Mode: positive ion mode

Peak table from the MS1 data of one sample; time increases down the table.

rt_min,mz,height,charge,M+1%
9.16,143.985,1.5e1,-,-
9.17,432.246,8.1e1,-,-
9.17,171.993,2.7e1,-,-
9.17,147.064,1.1e1,-,-
9.17,145.961,6.8e0,-,-
9.17,159.968,3.0e1,-,-
9.17,420.217,1.2e1,-,-
9.18,201.001,2.2e1,-,-
9.18,113.027,1.6e1,-,-
9.18,112.963,1.3e1,-,-
9.23,161.013,3.0e0,-,-
9.23,236.926,1.5e1,-,-
9.23,102.089,1.1e1,-,-
9.23,142.999,8.2e0,-,-
9.28,159.965,2.3e1,-,-
9.28,139.016,8.4e0,-,-
9.28,139.990,2.7e1,-,-
9.28,117.924,5.1e0,-,-
9.29,160.986,5.1e0,-,-
9.30,141.014,9.6e0,-,-
9.30,114.015,6.1e0,-,-
9.31,101.069,1.4e1,-,-
9.32,141.962,6.2e1,-,-
9.32,145.944,1.2e1,-,-
9.33,113.020,1.7e1,-,-
9.34,113.015,1.4e1,-,-
9.34,113.966,4.9e1,-,-
9.34,110.513,1.0e1,-,-
9.34,109.523,5.1e0,-,-
9.35,156.964,2.0e1,-,-
9.35,109.023,7.1e0,-,-
9.36,147.044,6.1e0,-,-
9.38,100.507,2.6e1,-,-
9.39,140.966,1.4e1,-,-
9.39,128.950,3.6e1,-,-
9.40,115.967,1.0e1,-,-
9.41,159.961,2.9e1,-,-
9.41,171.995,2.7e1,-,-
9.41,143.965,2.7e1,-,-
9.42,143.056,6.1e0,-,-
9.44,125.973,5.5e0,-,-
9.45,141.963,7.8e1,-,-
9.47,253.914,1.0e1,-,-
9.48,161.007,6.1e0,-,-
9.49,128.953,3.5e1,-,-
9.49,114.974,1.3e1,-,-
9.50,112.517,1.9e1,-,-
9.50,102.026,1.4e1,-,-
9.51,130.968,9.0e1,-,-
9.52,274.887,7.1e0,-,-
9.53,286.876,6.1e0,-,-
9.53,157.026,4.1e0,-,-
9.55,128.955,4.0e1,-,-
9.55,130.012,1.7e1,-,-
9.55,147.056,7.7e0,-,-
9.57,201.015,1.5e1,-,-
9.57,139.034,8.6e0,-,-
9.59,145.958,1.1e1,-,-
9.59,100.005,9.1e0,-,-
9.59,140.958,9.1e0,-,-
9.59,144.985,7.8e0,-,-
9.59,129.958,4.1e0,-,-
9.60,112.517,2.0e1,-,-
9.61,160.983,9.4e0,-,-
9.61,115.968,8.2e0,-,-
9.61,169.974,2.3e1,-,-
9.62,241.888,4.3e1,-,-
9.63,111.522,3.6e1,-,-
9.64,143.964,3.2e1,-,-
9.64,112.967,1.1e1,-,-
9.64,129.043,7.1e0,-,-
9.65,159.964,2.7e1,-,-
9.66,109.022,8.1e0,-,-
9.67,156.972,2.6e1,-,-
9.69,101.506,7.7e0,-,-
9.70,128.956,3.9e1,-,-
9.70,112.514,1.9e1,-,-
9.70,176.975,8.1e0,-,-
9.72,139.029,1.5e1,-,-
9.72,171.996,2.6e1,-,-
9.72,159.968,2.5e1,-,-
9.72,114.966,7.1e0,-,-
9.73,154.988,3.0e1,-,-
9.77,139.993,2.3e1,-,-
9.77,113.016,1.6e1,-,-
9.77,100.011,1.0e1,-,-
9.78,144.986,1.2e1,-,-
9.78,100.017,8.2e0,-,-
9.78,147.961,1.0e1,-,-
9.79,184.988,5.6e1,-,-
9.79,196.992,3.0e0,-,-
9.80,165.990,1.1e1,-,-
9.80,102.014,8.8e0,-,-
9.80,202.967,6.3e0,-,-
9.81,109.975,3.0e0,-,-
9.83,112.965,1.0e1,-,-
9.83,131.969,6.1e0,-,-
9.83,100.509,3.4e1,-,-
9.83,112.522,2.1e1,-,-
9.84,245.869,8.1e0,-,-
9.85,130.970,8.7e1,-,-
9.85,143.967,4.1e1,-,-
9.86,158.001,2.1e1,-,-
9.86,110.523,1.1e1,-,-
9.87,125.977,5.1e0,-,-
9.89,241.884,3.6e1,-,-
9.89,130.017,1.2e1,-,-
9.90,249.042,6.1e0,-,-
9.91,130.971,8.7e1,-,-
9.91,159.972,2.4e1,-,-
9.91,110.519,9.1e0,-,-
9.92,128.959,4.0e1,-,-
9.92,182.981,3.8e1,-,-
9.94,112.956,1.0e1,-,-
9.96,113.969,5.0e1,-,-
9.97,100.021,5.1e0,-,-
9.98,101.069,1.9e1,-,-
9.98,102.513,4.1e0,-,-
9.98,331.898,3.0e0,-,-
10.00,100.513,3.6e1,-,-
10.00,165.986,1.3e1,-,-
10.00,112.517,1.2e1,-,-
10.00,126.970,9.1e0,-,-
10.00,130.002,8.4e0,-,-
10.00,109.022,5.1e0,-,-
10.02,109.529,5.4e0,-,-
10.03,113.013,2.3e1,-,-
10.05,109.529,5.4e0,-,-
10.05,221.039,5.1e0,-,-
10.05,109.024,1.1e1,-,-
10.05,129.042,6.4e0,-,-
10.06,282.906,2.1e1,-,-
10.06,102.032,1.6e1,-,-
10.06,124.960,4.1e0,-,-
10.06,238.944,4.1e0,-,-
10.07,446.234,1.7e1,-,-
10.07,101.072,1.3e1,-,-
10.08,102.086,3.3e0,-,-
10.09,184.986,6.5e1,-,-
10.09,145.941,1.3e1,-,-
10.10,141.956,5.9e1,-,-
10.10,117.966,9.1e0,-,-
10.11,109.515,8.1e0,-,-
10.12,102.031,1.2e1,-,-
10.12,299.884,3.9e0,-,-
10.13,182.984,4.4e1,-,-
10.13,241.878,2.8e1,-,-
10.13,139.025,1.7e1,-,-
10.13,346.288,1.5e1,-,-
10.13,110.526,1.0e1,-,-
10.14,337.239,4.3e1,-,-
10.14,153.949,6.1e0,-,-
10.15,126.987,4.1e0,-,-
10.16,113.019,2.2e1,-,-
10.16,100.007,9.1e0,-,-
10.17,113.966,5.1e1,-,-
10.17,731.282,1.1e1,-,-
10.18,415.206,2.1e1,-,-
10.18,101.077,1.5e1,-,-
10.18,142.964,1.2e1,-,-
10.19,156.966,2.3e1,-,-
10.19,153.975,1.8e1,-,-
10.19,100.015,1.0e1,-,-
10.19,187.970,9.4e0,-,-
10.19,338.215,7.5e0,-,-
10.19,637.676,4.1e0,-,-
10.21,238.938,4.1e0,-,-
10.21,271.875,4.1e0,-,-
10.21,201.001,1.4e1,-,-
10.22,659.357,1.4e1,-,-
10.22,1103.425,3.0e0,-,-
10.23,130.006,9.1e0,-,-
10.23,109.016,5.1e0,-,-
10.23,119.059,5.1e0,-,-
10.24,109.028,8.1e0,-,-
10.24,176.958,7.1e0,-,-
10.25,112.521,2.2e1,-,-
10.27,184.990,7.5e1,-,-
10.27,182.975,4.5e1,-,-
10.27,100.509,4.4e1,-,-
10.27,102.037,1.4e1,-,-
10.27,607.393,7.1e0,-,-
10.28,282.904,1.9e1,-,-
10.30,114.965,9.3e0,-,-
10.31,142.961,1.6e1,-,-
10.31,110.527,1.2e1,-,-
10.32,160.976,1.0e1,-,-
10.33,185.976,9.1e0,-,-
10.33,260.893,5.1e0,-,-
10.33,354.280,4.1e0,-,-
10.35,114.021,1.1e1,-,-
10.35,259.906,5.1e0,-,-
10.36,143.964,3.6e1,-,-
10.37,112.956,7.1e0,-,-
10.37,101.000,3.2e0,-,-
10.38,100.015,1.2e1,-,-
10.38,112.956,7.1e0,-,-
10.39,128.957,3.8e1,-,-
10.39,113.019,2.6e1,-,-
10.39,172.974,2.5e1,-,-
10.39,201.006,1.8e1,-,-
10.39,215.891,4.1e0,-,-
10.40,112.517,2.6e1,-,-
10.41,700.370,2.0e1,-,-
10.42,114.015,8.1e0,-,-
10.43,113.967,4.2e1,-,-
10.43,353.267,3.3e1,-,-
10.43,119.056,9.1e0,-,-
10.43,102.505,4.1e0,-,-
10.43,236.957,2.0e1,-,-
10.43,393.126,3.0e0,-,-
10.46,159.969,2.1e1,-,-
10.47,730.301,2.1e1,-,-
10.48,184.991,7.3e1,-,-
10.48,100.506,3.0e1,-,-
10.48,100.021,8.1e0,-,-
10.49,199.983,1.1e1,-,-
10.50,113.014,2.1e1,-,-
10.50,146.980,7.1e0,-,-
10.50,101.506,7.1e0,-,-
10.51,223.996,1.8e1,-,-
10.51,147.966,1.2e1,-,-
10.52,112.959,1.1e1,-,-
10.53,143.051,4.1e0,-,-
10.55,130.971,7.1e1,-,-
10.55,109.526,4.1e0,-,-
10.55,110.969,3.7e0,-,-
10.56,143.965,3.8e1,-,-
10.56,102.099,5.1e0,-,-
10.57,147.973,1.2e1,-,-
10.57,110.525,1.1e1,-,-
10.58,184.986,7.4e1,-,-
10.58,169.997,1.3e1,-,-
10.58,730.259,1.2e1,-,-
10.58,148.975,1.0e1,-,-
10.59,169.978,1.5e1,-,-
10.59,153.992,1.3e1,-,-
10.59,130.008,1.1e1,-,-
10.59,146.959,4.9e0,-,-
10.60,130.967,6.7e1,-,-
10.60,188.973,1.3e1,-,-
10.60,110.020,7.5e1,-,-
10.63,130.971,7.0e1,-,-
10.63,145.951,1.6e1,-,-
10.63,200.994,1.3e1,-,-
10.63,259.889,7.1e0,-,-
10.64,111.525,4.4e1,-,-
10.65,128.948,2.5e1,-,-
10.65,110.955,5.1e0,-,-
10.66,113.967,4.2e1,-,-
10.66,113.012,2.3e1,-,-
10.66,165.988,1.2e1,-,-
10.66,125.973,1.0e1,-,-
10.67,184.985,8.2e1,-,-
10.67,101.017,6.1e0,-,-
10.67,114.015,6.1e0,-,-
10.68,141.965,7.8e1,-,-
10.68,147.957,1.2e1,-,-
10.69,112.515,2.3e1,-,-
10.71,143.960,3.3e1,-,-
10.73,141.968,7.7e1,-,-
10.74,102.030,1.7e1,-,-
10.74,148.976,9.4e0,-,-
10.74,109.032,6.1e0,-,-
10.75,100.011,9.1e0,-,-
10.76,699.369,2.4e1,-,-
10.76,101.501,5.1e0,-,-
10.77,284.912,1.7e1,-,-
10.78,111.519,3.9e1,-,-
10.78,143.959,3.3e1,-,-
10.78,196.017,4.3e0,-,-
10.79,147.963,1.2e1,-,-
10.81,113.019,2.6e1,-,-
10.82,100.513,4.2e1,-,-
10.82,126.974,5.9e0,-,-
10.83,112.516,2.4e1,-,-
10.83,169.982,1.7e1,-,-
10.83,142.985,1.3e1,-,-
10.83,102.006,6.1e0,-,-
10.85,102.033,1.0e1,-,-
10.86,143.964,3.0e1,-,-
10.86,101.039,7.1e0,-,-
10.87,110.020,7.5e1,-,-
10.87,113.966,4.5e1,-,-
10.87,147.963,1.3e1,-,-
10.88,100.013,1.2e1,-,-
10.88,144.991,8.9e0,-,-
10.88,130.029,6.7e0,-,-
10.88,119.058,5.3e0,-,-
10.89,188.970,1.0e1,-,-
10.90,199.980,9.1e0,-,-
10.90,213.882,6.9e0,-,-
10.91,258.896,2.8e1,-,-
10.91,129.040,8.4e0,-,-
10.91,109.024,8.1e0,-,-
10.92,141.959,6.4e1,-,-
10.92,130.968,6.0e1,-,-
10.92,115.961,9.1e0,-,-
10.93,243.872,9.1e0,-,-
10.93,184.987,8.5e1,-,-
10.94,119.054,5.1e0,-,-
10.96,144.983,1.4e1,-,-
10.96,101.082,1.1e1,-,-
10.97,113.018,3.3e1,-,-
10.97,112.969,9.8e0,-,-
10.98,142.959,9.1e0,-,-
10.98,154.952,4.7e0,-,-
10.98,141.967,8.8e1,-,-
10.98,204.965,6.2e0,-,-
10.99,128.956,2.7e1,-,-
11.01,143.961,4.4e1,-,-
11.01,112.518,2.9e1,-,-
11.01,113.031,1.3e1,-,-
11.02,101.508,9.1e0,-,-
11.02,101.014,7.1e0,-,-
11.03,101.073,2.3e1,-,-
11.04,153.977,1.5e1,-,-
11.06,110.529,1.3e1,-,-
11.06,146.994,7.3e0,-,-
11.06,102.511,6.1e0,-,-
11.07,128.962,2.7e1,-,-
11.07,171.998,1.9e1,-,-
11.07,143.047,5.1e0,-,-
11.07,102.100,5.1e0,-,-
11.08,113.967,3.9e1,-,-
11.08,303.892,1.8e1,-,-
11.09,102.527,3.9e0,-,-
11.10,100.510,3.8e1,-,-
11.10,101.075,2.1e1,-,-
11.10,153.986,1.9e1,-,-
11.10,199.987,1.7e1,-,-
11.11,243.886,1.5e1,-,-
11.11,114.016,6.1e0,-,-
11.13,112.517,2.6e1,-,-
11.13,430.942,3.0e0,-,-
11.14,139.991,2.8e1,-,-
11.14,153.978,1.2e1,-,-
11.14,176.972,1.0e1,-,-
11.14,188.985,8.1e0,-,-
11.15,125.969,5.1e0,-,-
11.16,112.958,6.8e0,-,-
11.16,112.979,6.2e0,-,-
11.16,101.022,4.1e0,-,-
11.17,260.861,4.1e0,-,-
11.18,286.897,2.1e1,-,-
11.18,101.070,2.1e1,-,-
11.18,115.964,1.8e1,-,-
11.19,119.049,8.1e0,-,-
11.19,174.970,4.1e0,-,-
11.20,100.021,1.6e1,-,-
11.20,236.946,1.1e1,-,-
11.20,146.984,8.1e0,-,-
11.20,165.988,1.8e1,-,-
11.20,521.353,1.0e1,-,-
11.20,254.927,9.6e0,-,-
11.20,114.987,5.1e0,-,-
11.21,149.952,1.2e1,-,-
11.22,113.964,3.8e1,-,-
11.22,353.264,2.8e1,-,-
11.24,101.064,1.8e1,-,-
11.25,141.965,9.3e1,-,-
11.25,241.894,4.5e1,-,-
11.25,128.960,2.1e1,-,-
11.25,144.980,1.5e1,-,-
11.25,109.016,5.1e0,-,-
11.25,111.521,5.2e1,-,-
11.25,158.006,2.8e1,-,-
11.27,154.979,3.6e1,-,-
11.27,172.975,2.6e1,-,-
11.27,259.896,6.1e0,-,-
11.27,125.970,5.1e0,-,-
11.29,156.979,1.9e1,-,-
11.30,130.969,4.9e1,-,-
11.30,115.964,1.2e1,-,-
11.30,147.977,1.1e1,-,-
11.30,130.001,5.9e0,-,-
11.30,286.602,3.0e0,-,-
11.31,163.983,7.1e0,-,-
11.31,569.299,4.1e0,-,-
11.31,109.026,8.1e0,-,-
11.32,184.989,9.2e1,-,-
11.32,111.966,4.9e0,-,-
11.32,285.884,4.1e0,-,-
11.33,103.509,5.1e0,-,-
11.34,171.993,1.8e1,-,-
11.36,111.522,5.2e1,-,-
11.36,100.510,4.4e1,-,-
11.36,112.518,2.6e1,-,-
11.37,100.017,1.0e1,-,-
11.37,143.063,5.1e0,-,-
11.38,110.022,7.5e1,-,-
11.38,114.964,3.0e0,-,-
11.39,147.967,1.3e1,-,-
11.39,109.522,9.1e0,-,-
11.39,101.514,8.1e0,-,-
11.39,117.957,5.1e0,-,-
11.40,478.285,3.8e1,-,-
11.40,140.995,2.5e1,-,-
11.41,113.016,3.6e1,-,-
11.42,101.065,2.1e1,-,-
